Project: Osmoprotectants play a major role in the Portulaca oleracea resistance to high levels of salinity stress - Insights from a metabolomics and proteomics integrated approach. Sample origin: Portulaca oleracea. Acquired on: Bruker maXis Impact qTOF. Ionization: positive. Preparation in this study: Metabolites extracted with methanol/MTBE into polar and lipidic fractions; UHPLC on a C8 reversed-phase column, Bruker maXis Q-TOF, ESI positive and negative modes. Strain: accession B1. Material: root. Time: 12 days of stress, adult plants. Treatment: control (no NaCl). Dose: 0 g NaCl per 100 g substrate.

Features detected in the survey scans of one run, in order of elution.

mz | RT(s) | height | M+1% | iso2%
345.144 | 60 | 1.3e3 | - | -
371.228 | 60 | 1.2e3 | - | -
432.281 | 60 | 9.6e2 | - | -
441.153 | 60 | 8.4e2 | - | -
321.087 | 61 | 1.2e3 | - | -
393.189 | 61 | 9.5e2 | - | -
758.886 | 61 | 8.7e2 | - | -
354.119 | 61 | 8.2e2 | - | -
461.364 | 61 | 7.4e2 | - | -
446.017 | 61 | 7.3e2 | - | -
351.214 | 62 | 1.2e3 | - | -
284.965 | 62 | 1.0e3 | - | -
295.226 | 62 | 9.9e2 | - | -
377.327 | 63 | 7.4e2 | - | -
482.406 | 63 | 8.1e2 | - | -
1013.226 | 63 | 7.7e2 | - | -
955.185 | 63 | 7.1e2 | - | -
345.138 | 64 | 1.3e3 | - | -
309.206 | 65 | 1.1e3 | - | -
311.222 | 65 | 9.1e2 | - | -
867.622 | 65 | 8.0e2 | - | -
306.895 | 65 | 1.0e3 | - | -
291.194 | 65 | 9.7e2 | - | -
372.885 | 65 | 9.5e2 | - | -
302.145 | 65 | 8.2e2 | - | -
304.299 | 66 | 1.0e3 | - | -
343.132 | 66 | 9.3e2 | - | -
324.153 | 66 | 8.6e2 | - | -
438.379 | 67 | 1.1e3 | - | -
492.840 | 67 | 9.8e2 | - | -
362.868 | 67 | 8.9e2 | - | -
954.684 | 67 | 7.7e2 | - | -
896.641 | 67 | 6.9e2 | - | -
839.100 | 67 | 6.8e2 | - | -
316.284 | 67 | 8.1e2 | - | -
478.321 | 68 | 9.6e2 | - | -
371.230 | 68 | 8.6e2 | - | -
780.557 | 68 | 9.4e2 | - | -
436.280 | 68 | 7.5e2 | - | -
363.313 | 68 | 6.8e2 | - | -
700.842 | 69 | 8.7e2 | - | -
604.834 | 69 | 7.4e2 | - | -
371.163 | 69 | 1.0e3 | - | -
926.164 | 69 | 8.7e2 | - | -
349.182 | 70 | 1.2e3 | - | -
373.933 | 70 | 1.1e3 | - | -
297.242 | 70 | 8.1e2 | - | -
333.204 | 70 | 8.9e2 | - | -
897.141 | 70 | 8.7e2 | - | -
371.227 | 71 | 1.0e3 | - | -
471.797 | 71 | 9.3e2 | - | -
343.296 | 71 | 8.8e2 | - | -
415.271 | 71 | 7.2e2 | - | -
468.390 | 71 | 9.8e2 | - | -
424.363 | 71 | 9.3e2 | - | -
407.333 | 71 | 7.2e2 | - | -
291.268 | 72 | 9.3e2 | - | -
327.079 | 72 | 7.4e2 | - | -
345.134 | 73 | 9.3e2 | - | -
512.417 | 73 | 9.0e2 | - | -
354.284 | 73 | 8.6e2 | - | -
867.620 | 73 | 7.8e2 | - | -
344.228 | 74 | 1.2e3 | - | -
438.380 | 74 | 1.0e3 | - | -
440.871 | 74 | 9.4e2 | - | -
925.662 | 74 | 8.2e2 | - | -
432.280 | 74 | 7.9e2 | - | -
308.194 | 74 | 7.9e2 | - | -
693.999 | 74 | 6.8e2 | - | -
430.913 | 75 | 9.7e2 | - | -
681.493 | 75 | 7.2e2 | - | -
604.836 | 75 | 9.2e2 | - | -
406.327 | 75 | 7.8e2 | - | -
809.578 | 75 | 7.7e2 | - | -
496.363 | 76 | 1.3e3 | - | -
693.494 | 76 | 6.9e2 | - | -
295.226 | 76 | 9.9e2 | - | -
297.203 | 76 | 8.9e2 | - | -
926.163 | 76 | 8.3e2 | - | -
372.884 | 77 | 8.6e2 | - | -
371.101 | 77 | 6.8e2 | - | -
839.101 | 77 | 9.1e2 | - | -
461.362 | 77 | 7.6e2 | - | -
1013.225 | 78 | 7.1e2 | - | -
317.208 | 78 | 8.9e2 | - | -
378.900 | 78 | 8.0e2 | - | -
300.896 | 79 | 9.4e2 | - | -
391.338 | 79 | 8.1e2 | - | -
720.189 | 80 | 6.9e2 | - | -
372.320 | 80 | 1.1e3 | - | -
300.203 | 80 | 8.8e2 | - | -
352.945 | 80 | 6.8e2 | - | -
362.866 | 81 | 8.1e2 | - | -
315.156 | 81 | 1.2e3 | - | -
433.330 | 81 | 9.6e2 | - | -
661.814 | 81 | 8.4e2 | - | -
809.580 | 81 | 7.5e2 | - | -
295.921 | 81 | 7.2e2 | - | -
339.345 | 82 | 1.1e3 | - | -
509.849 | 82 | 1.1e3 | - | -
336.327 | 82 | 9.2e2 | - | -
377.325 | 82 | 7.6e2 | - | -
512.416 | 82 | 7.0e2 | - | -
436.278 | 82 | 6.7e2 | - | -
299.258 | 83 | 1.1e3 | - | -
925.663 | 83 | 8.2e2 | - | -
678.478 | 83 | 1.3e3 | - | -
590.425 | 83 | 1.1e3 | - | -
954.683 | 83 | 9.8e2 | - | -
604.833 | 83 | 9.1e2 | - | -
502.373 | 84 | 8.0e2 | - | -
664.469 | 84 | 7.5e2 | - | -
751.535 | 84 | 6.8e2 | - | -
523.865 | 85 | 1.3e3 | - | -
496.341 | 85 | 1.2e3 | - | -
780.555 | 85 | 7.5e2 | - | -
317.117 | 85 | 6.9e2 | - | -
471.797 | 86 | 1.2e3 | - | -
959.965 | 86 | 1.3e3 | - | -
496.421 | 86 | 7.2e2 | - | -
352.322 | 87 | 1.3e3 | - | -
340.257 | 87 | 8.0e2 | - | -
600.419 | 87 | 1.1e3 | - | -
299.222 | 87 | 1.0e3 | - | -
549.407 | 87 | 7.8e2 | - | -
810.079 | 87 | 7.2e2 | - | -
658.509 | 87 | 7.2e2 | - | -
489.807 | 88 | 8.3e2 | - | -
306.894 | 88 | 9.0e2 | - | -
323.331 | 89 | 8.1e2 | - | -
327.077 | 89 | 7.2e2 | - | -
512.416 | 89 | 7.0e2 | - | -
367.113 | 89 | 7.0e2 | - | -
373.934 | 90 | 9.2e2 | - | -
440.870 | 90 | 9.0e2 | - | -
436.278 | 90 | 8.5e2 | - | -
614.483 | 90 | 1.1e3 | - | -
526.431 | 90 | 1.1e3 | - | -
781.059 | 91 | 9.8e2 | - | -
620.809 | 91 | 9.0e2 | - | -
955.187 | 91 | 7.5e2 | - | -
299.874 | 92 | 1.3e3 | - | -
570.458 | 92 | 1.1e3 | - | -
421.353 | 92 | 8.6e2 | - | -
350.890 | 92 | 7.5e2 | - | -
363.312 | 92 | 6.8e2 | - | -
867.618 | 92 | 8.5e2 | 78 | -
438.380 | 93 | 1.1e3 | - | -
300.898 | 93 | 8.7e2 | - | -
604.836 | 93 | 7.8e2 | - | -
816.927 | 93 | 6.8e2 | - | -
378.900 | 93 | 1.0e3 | - | -
490.860 | 94 | 1.3e3 | - | -
506.854 | 94 | 6.8e2 | - | -
809.580 | 94 | 7.1e2 | - | -
664.463 | 95 | 8.8e2 | - | -
654.332 | 95 | 7.2e2 | - | -
681.495 | 95 | 6.9e2 | - | -
751.536 | 95 | 9.8e2 | - | -
331.285 | 96 | 1.2e3 | - | -
925.663 | 96 | 9.4e2 | - | -
518.369 | 96 | 7.8e2 | - | -
324.152 | 96 | 7.8e2 | - | -
574.519 | 96 | 1.3e3 | - | -
369.239 | 96 | 1.2e3 | - | -
560.503 | 96 | 8.4e2 | - | -
313.274 | 97 | 1.1e3 | - | -
406.330 | 97 | 7.5e2 | - | -
360.324 | 97 | 9.7e2 | - | -
662.151 | 97 | 8.2e2 | - | -
470.332 | 98 | 1.2e3 | - | -
471.795 | 98 | 9.1e2 | - | -
708.518 | 98 | 7.8e2 | - | -
300.896 | 99 | 9.4e2 | - | -
320.235 | 99 | 8.7e2 | - | -
868.122 | 99 | 8.5e2 | - | -
620.810 | 99 | 7.4e2 | - | -
1013.226 | 99 | 6.8e2 | - | -
461.420 | 99 | 1.1e3 | - | -
397.272 | 99 | 8.7e2 | - | -
495.834 | 99 | 8.2e2 | - | -
427.388 | 99 | 7.5e2 | - | -
896.642 | 100 | 8.2e2 | 123 | -
409.310 | 100 | 1.1e3 | - | -
330.177 | 100 | 7.4e2 | - | -
474.431 | 101 | 1.2e3 | - | -
372.319 | 101 | 8.5e2 | - | -
797.579 | 102 | 7.7e2 | - | -
306.894 | 103 | 1.1e3 | - | -
983.701 | 104 | 8.1e2 | 94 | -
700.843 | 104 | 8.1e2 | - | -
327.079 | 104 | 7.2e2 | - | -
295.921 | 104 | 7.8e2 | - | -
345.140 | 105 | 7.6e2 | - | -
452.396 | 105 | 6.8e2 | - | -
587.358 | 105 | 1.3e3 | - | -
397.273 | 105 | 7.8e2 | - | -
867.619 | 105 | 7.5e2 | - | -
461.363 | 107 | 8.8e2 | - | -
308.193 | 107 | 7.6e2 | - | -
458.266 | 107 | 7.0e2 | - | -
926.164 | 107 | 7.0e2 | - | -
781.058 | 108 | 7.4e2 | - | -
589.409 | 108 | 1.1e3 | - | -
406.329 | 109 | 9.9e2 | - | -
722.524 | 109 | 9.2e2 | - | -
664.472 | 110 | 7.9e2 | - | -
630.408 | 110 | 7.5e2 | - | -
810.078 | 110 | 6.8e2 | - | -
345.136 | 110 | 8.7e2 | - | -
368.426 | 110 | 1.2e3 | - | -
360.323 | 110 | 8.5e2 | - | -
372.320 | 110 | 8.0e2 | - | -
838.598 | 111 | 1.1e3 | 74 | -
301.212 | 111 | 1.0e3 | - | -
437.188 | 111 | 8.5e2 | - | -
470.332 | 111 | 1.1e3 | - | -
341.307 | 111 | 9.6e2 | - | -
315.157 | 112 | 1.3e3 | - | -
362.866 | 112 | 8.3e2 | - | -
955.185 | 112 | 8.0e2 | - | -
330.176 | 112 | 6.7e2 | - | -
751.537 | 112 | 9.7e2 | - | -
293.285 | 112 | 8.8e2 | - | -
897.144 | 112 | 7.8e2 | - | -
436.279 | 112 | 7.3e2 | - | -
359.315 | 113 | 1.3e3 | - | -
925.663 | 113 | 9.7e2 | - | -
983.707 | 113 | 7.2e2 | - | -
482.405 | 114 | 1.0e3 | - | -
739.536 | 114 | 1.0e3 | - | -
306.895 | 114 | 8.6e2 | - | -
816.924 | 115 | 7.0e2 | - | -
489.450 | 115 | 7.6e2 | - | -
502.462 | 116 | 1.3e3 | - | -
300.895 | 116 | 7.8e2 | - | -
295.921 | 116 | 6.8e2 | - | -
681.494 | 116 | 1.1e3 | - | -
407.318 | 116 | 9.2e2 | - | -
340.260 | 116 | 7.7e2 | - | -
372.320 | 117 | 1.0e3 | - | -
378.902 | 117 | 1.0e3 | - | -
722.514 | 117 | 9.7e2 | - | -
377.327 | 117 | 6.8e2 | - | -
710.477 | 118 | 1.2e3 | - | -
867.620 | 118 | 1.0e3 | - | -
954.684 | 118 | 9.9e2 | - | -
299.873 | 118 | 9.2e2 | - | -
440.872 | 118 | 9.1e2 | - | -
353.268 | 118 | 8.1e2 | - | -
509.848 | 118 | 7.2e2 | - | -
925.661 | 118 | 6.9e2 | - | -
430.914 | 119 | 9.1e2 | - | -
604.836 | 119 | 7.4e2 | - | -
371.229 | 119 | 9.8e2 | - | -
432.282 | 119 | 8.5e2 | - | -
358.308 | 119 | 7.6e2 | - | -
839.103 | 119 | 6.8e2 | - | -
477.823 | 119 | 6.8e2 | - | -
354.285 | 120 | 8.3e2 | - | -
780.558 | 120 | 9.5e2 | - | -
465.370 | 121 | 8.4e2 | - | -
295.922 | 121 | 7.7e2 | - | -
1222.995 | 121 | 8.6e2 | - | -
758.884 | 121 | 8.2e2 | - | -
471.796 | 121 | 7.6e2 | - | -
925.664 | 122 | 8.2e2 | - | -
310.311 | 122 | 1.1e3 | - | -
300.896 | 122 | 9.1e2 | - | -
452.395 | 122 | 7.6e2 | - | -
661.816 | 122 | 7.4e2 | 112 | -
549.408 | 122 | 7.3e2 | - | -
803.545 | 123 | 1.1e3 | - | -
408.312 | 123 | 9.0e2 | - | -
440.870 | 123 | 9.6e2 | - | -
926.164 | 123 | 8.6e2 | - | -
955.618 | 124 | 1.1e3 | - | -
495.833 | 124 | 1.0e3 | - | -
306.895 | 124 | 8.7e2 | - | -
295.921 | 124 | 7.9e2 | - | -
1521.971 | 124 | 1.0e3 | - | -
430.913 | 124 | 9.1e2 | - | -
315.157 | 124 | 7.9e2 | - | -
523.864 | 125 | 1.1e3 | - | -
778.232 | 125 | 1.0e3 | - | -
984.205 | 125 | 9.2e2 | 63 | -
809.579 | 125 | 7.6e2 | - | -
300.202 | 125 | 7.3e2 | - | -
324.153 | 126 | 6.8e2 | - | -
617.442 | 126 | 1.2e3 | - | -
329.244 | 127 | 7.9e2 | - | -
406.330 | 127 | 8.3e2 | - | -
526.431 | 127 | 7.9e2 | - | -
340.259 | 127 | 7.2e2 | - | -
486.306 | 128 | 9.7e2 | - | -
739.537 | 128 | 8.5e2 | - | -
855.619 | 128 | 8.1e2 | - | -
344.227 | 128 | 1.2e3 | - | -
315.157 | 128 | 9.0e2 | - | -
436.278 | 128 | 7.6e2 | - | -
424.897 | 129 | 1.3e3 | - | -
331.923 | 129 | 9.8e2 | - | -
359.316 | 129 | 9.6e2 | - | -
839.101 | 130 | 8.4e2 | - | -
896.642 | 130 | 7.8e2 | - | -
509.846 | 130 | 7.6e2 | - | -
954.686 | 130 | 7.6e2 | 130 | -
311.893 | 130 | 7.4e2 | - | -
533.382 | 130 | 7.2e2 | - | -
1210.813 | 131 | 1.3e3 | 79 | -
695.464 | 131 | 1.2e3 | - | -
739.428 | 131 | 9.1e2 | - | -
1231.746 | 131 | 1.1e3 | 58 | -
635.452 | 132 | 1.1e3 | - | -
430.912 | 132 | 8.2e2 | - | -
331.003 | 132 | 7.0e2 | - | -
717.446 | 132 | 1.1e3 | 67 | -
700.510 | 132 | 7.2e2 | - | -
312.327 | 133 | 1.3e3 | - | -
867.620 | 133 | 8.8e2 | - | -
317.244 | 133 | 9.9e2 | - | -
597.488 | 133 | 7.7e2 | - | -
758.884 | 133 | 7.4e2 | - | -
750.600 | 134 | 1.0e3 | - | -
345.136 | 134 | 1.0e3 | - | -
373.933 | 134 | 1.0e3 | - | -
329.242 | 134 | 9.7e2 | - | -
304.307 | 134 | 8.5e2 | - | -
323.329 | 134 | 8.4e2 | - | -
353.266 | 135 | 8.5e2 | - | -
400.264 | 135 | 7.1e2 | - | -
739.536 | 135 | 9.4e2 | - | -
926.668 | 135 | 7.2e2 | - | -
433.331 | 135 | 7.0e2 | - | -
719.853 | 136 | 7.8e2 | - | -
868.122 | 136 | 7.2e2 | - | -
389.909 | 136 | 7.0e2 | - | -
331.923 | 136 | 8.8e2 | - | -
506.851 | 136 | 7.8e2 | - | -
354.284 | 137 | 9.2e2 | - | -
468.390 | 137 | 8.7e2 | - | -
461.363 | 137 | 1.1e3 | - | -
1521.972 | 137 | 1.0e3 | - | -
490.860 | 137 | 9.6e2 | - | -
299.873 | 137 | 8.8e2 | - | -
751.536 | 137 | 7.8e2 | - | -
810.080 | 137 | 7.3e2 | - | -
839.099 | 137 | 7.3e2 | - | -
722.516 | 138 | 1.0e3 | - | -
306.895 | 138 | 7.5e2 | - | -
300.895 | 138 | 7.4e2 | - | -
324.153 | 138 | 7.1e2 | - | -
300.931 | 138 | 7.0e2 | - | -
797.578 | 139 | 8.9e2 | - | -
984.206 | 139 | 7.5e2 | - | -
926.163 | 139 | 7.0e2 | - | -
568.428 | 139 | 1.3e3 | - | -
700.843 | 139 | 1.0e3 | - | -
344.231 | 140 | 9.2e2 | - | -
551.424 | 140 | 7.6e2 | - | -
438.379 | 141 | 1.0e3 | - | -
569.432 | 141 | 9.7e2 | - | -
440.871 | 141 | 9.5e2 | - | -
858.517 | 141 | 8.8e2 | - | -
330.174 | 141 | 8.0e2 | - | -
372.320 | 141 | 8.5e2 | - | -
372.885 | 141 | 7.1e2 | - | -
575.502 | 142 | 1.1e3 | - | -
397.272 | 142 | 7.6e2 | - | -
700.507 | 142 | 7.0e2 | - | -
315.157 | 142 | 8.7e2 | - | -
341.306 | 143 | 7.6e2 | - | -
471.796 | 143 | 1.1e3 | - | -
879.495 | 143 | 9.5e2 | - | -
354.282 | 143 | 8.6e2 | - | -
752.507 | 144 | 8.4e2 | - | -
715.428 | 144 | 8.4e2 | - | -
453.784 | 144 | 7.4e2 | - | -
442.301 | 145 | 8.6e2 | - | -
458.268 | 145 | 8.6e2 | - | -
331.924 | 145 | 8.2e2 | - | -
477.823 | 145 | 7.6e2 | - | -
436.278 | 145 | 8.9e2 | - | -
663.454 | 146 | 1.1e3 | - | -
897.142 | 146 | 8.9e2 | - | -
839.101 | 146 | 9.9e2 | - | -
758.883 | 147 | 9.4e2 | - | -
573.488 | 147 | 9.4e2 | - | -
671.463 | 147 | 1.3e3 | - | -
509.850 | 147 | 8.3e2 | - | -
810.077 | 147 | 7.6e2 | - | -
815.493 | 148 | 1.1e3 | - | -
661.813 | 148 | 8.0e2 | - | -
1222.987 | 148 | 7.2e2 | - | -
700.841 | 148 | 6.9e2 | - | -
482.405 | 149 | 9.9e2 | - | -
600.505 | 149 | 9.1e2 | - | -
406.328 | 149 | 7.8e2 | - | -
300.896 | 149 | 7.7e2 | - | -
764.544 | 149 | 8.4e2 | - | -
